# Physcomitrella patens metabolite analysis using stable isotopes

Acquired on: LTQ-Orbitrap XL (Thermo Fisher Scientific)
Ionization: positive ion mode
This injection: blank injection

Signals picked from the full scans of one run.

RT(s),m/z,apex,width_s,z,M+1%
2976,299.258,2.2e4,34,-,-
2989,229.141,3.9e4,111,-,-
2989,245.115,2.2e4,111,-,-
2992,144.982,2.0e5,178,1,5
2992,271.188,1.2e5,130,1,16
2997,679.449,1.9e4,63,-,-
3002,403.233,4.4e4,13,-,-
3005,327.271,6.7e4,594,-,-
3005,172.133,2.2e4,13,-,-
3013,339.289,2.8e4,26,1,22
3013,384.347,1.7e4,32,-,-
3018,534.285,1.1e5,13,1,32
3018,506.254,8.6e4,13,1,34
3018,489.227,6.0e4,13,-,-
3018,520.269,3.4e4,10,-,-
3023,328.285,3.2e4,68,-,-
3034,641.572,1.8e4,250,-,-
3036,629.194,5.0e4,242,-,-
3044,282.279,1.7e4,68,-,-
3052,463.131,4.7e5,13,1,24
3052,445.120,1.6e5,13,1,21
3052,480.157,1.2e5,13,1,21
3052,371.101,9.4e4,18,1,30
3052,501.087,8.1e4,10,1,21
3052,223.064,7.8e4,13,-,-
3052,297.082,6.3e4,13,-,-
3052,485.113,4.9e4,10,-,-
3052,167.055,2.2e4,13,-,-
3089,497.431,2.7e4,51,1,34
3089,392.228,1.9e4,508,-,-
3091,444.405,1.7e5,49,1,31
3091,870.776,2.6e4,36,1,55
3091,450.363,2.0e4,52,-,-
3094,427.378,4.0e5,52,1,28
3099,472.436,5.8e4,51,1,32
3099,458.420,2.5e4,54,1,30
3099,552.535,2.1e4,49,1,29
3099,524.504,1.9e4,62,1,43
3102,449.360,6.9e4,49,-,-
3102,724.507,3.0e4,39,-,-
3102,182.985,1.7e4,154,-,-
3104,465.334,2.4e4,49,1,39
3107,280.263,5.5e5,15,1,19
3107,263.237,3.3e4,15,-,-
3107,592.548,3.2e4,15,1,39
3109,630.174,2.7e4,10,-,-
3112,628.195,1.3e5,279,-,-
3112,630.191,3.6e4,263,1,34
3112,696.476,3.3e4,46,-,-
3112,643.588,3.2e4,168,1,39
3112,667.177,2.1e4,160,-,-
3122,666.604,3.1e4,168,-,-
3125,336.326,2.1e4,18,-,-
3127,703.214,4.7e4,330,-,-
3138,694.460,2.0e4,47,1,37
3143,435.395,2.2e5,13,1,28
3143,450.322,3.1e4,13,-,-
3143,498.463,2.1e4,16,-,-
3143,526.432,1.8e4,32,-,-
3146,475.387,2.1e4,13,-,-
3165,702.214,1.0e5,338,-,-
3165,418.244,2.0e4,304,-,-
3178,776.232,1.3e5,100,1,54
3178,804.264,2.2e4,61,1,54
3178,432.259,2.0e4,567,-,-
3189,352.321,1.9e4,21,-,-
3191,924.270,3.7e4,329,-,-
3191,704.210,3.3e4,280,-,-
3191,506.296,2.1e4,391,-,-
3191,476.286,2.1e4,395,-,-
3191,490.301,1.9e4,415,-,-
3194,450.321,3.2e4,13,-,-
3194,462.270,2.0e4,429,-,-
3194,708.512,1.9e4,237,-,-
3194,494.296,1.7e4,452,-,-
3199,716.229,2.0e4,189,1,55
3205,926.268,2.2e4,340,-,-
3231,554.176,1.2e6,13,1,46
3231,371.101,3.9e5,13,1,25
3231,537.150,1.8e5,13,1,25
3231,575.105,1.5e5,13,1,34
3231,519.139,1.4e5,13,1,29
3231,568.192,1.0e5,13,1,29
3231,559.131,7.0e4,13,1,21
3231,223.064,6.1e4,13,-,-
3231,582.207,5.7e4,13,1,32
3231,297.083,3.1e4,13,-,-
3236,426.394,2.4e4,18,1,31
3260,520.312,1.9e4,538,-,-
3274,704.193,2.2e4,11,-,-
3282,256.263,1.2e5,16,1,17
3282,338.342,3.0e4,109,1,26
3282,925.270,2.8e4,326,-,-
3312,434.275,2.0e4,450,-,-
3317,998.289,2.3e4,326,1,88
3317,406.244,2.1e4,498,-,-
3317,265.253,1.9e4,15,-,-
3317,448.254,1.9e4,439,-,-
3317,436.254,1.8e4,436,-,-
3319,282.279,1.7e6,15,1,19
3319,594.564,2.9e4,15,1,37
3319,563.551,2.7e4,15,1,40
3319,450.270,2.2e4,445,-,-
3342,102.091,2.8e4,37,-,-
3356,752.502,4.7e4,32,1,47
3359,738.486,3.7e4,57,1,51
3359,504.318,2.1e4,162,1,51
3359,729.426,1.9e4,60,1,49
3361,724.470,2.4e4,43,1,44
3375,614.179,3.7e4,16,1,42
3391,867.264,1.8e4,33,1,42
3394,144.982,2.0e5,43,-,-
3394,146.980,9.5e4,43,-,-
3394,865.267,5.6e4,33,-,-
3394,938.286,2.9e4,78,1,77
3394,694.496,2.2e4,70,1,51
3394,499.251,2.0e4,33,-,-
3397,850.251,1.0e5,35,-,-
3397,441.210,1.8e4,35,-,-
3402,864.267,7.7e4,33,-,-
3402,866.264,3.6e4,35,-,-
3402,790.248,3.2e4,81,1,57
3405,851.251,6.7e4,41,1,72
3405,481.817,4.1e4,24,-,-
3405,244.191,3.7e4,13,-,-
3405,871.180,2.0e4,24,1,73
3408,527.849,4.6e4,21,1,26
3410,490.817,1.7e5,9,1,19
3410,467.801,1.2e5,11,-,-
3410,508.828,8.6e4,11,-,-
3410,531.843,3.3e4,9,-,-
3410,488.822,2.0e4,10,-,-
3410,486.823,2.0e4,15,-,-
3412,181.988,2.8e5,6,-,-
3412,100.510,1.4e5,6,-,-
3412,140.962,1.4e5,6,-,-
3412,113.017,1.3e5,6,-,-
3412,354.932,1.1e5,6,-,-
3412,271.916,7.8e4,6,-,-
3412,171.992,5.5e4,6,-,-
3412,226.155,5.0e4,6,-,-
3412,289.889,4.9e4,6,-,-
3412,109.522,4.4e4,6,-,-
3412,168.016,3.8e4,6,-,-
3412,181.014,3.6e4,6,-,-
3412,446.230,3.2e4,6,-,-
3412,117.959,3.1e4,6,-,-
3412,284.925,3.0e4,6,-,-
3412,138.980,2.8e4,6,-,-
3412,444.288,2.8e4,6,-,-
3412,341.900,2.5e4,6,-,-
3412,221.994,2.5e4,6,-,-
3412,188.607,1.9e4,11,-,-
3412,111.519,1.9e4,6,-,-
3412,188.603,1.8e4,6,-,-
3412,188.600,1.7e4,6,-,-
3414,182.985,6.6e5,8,-,-
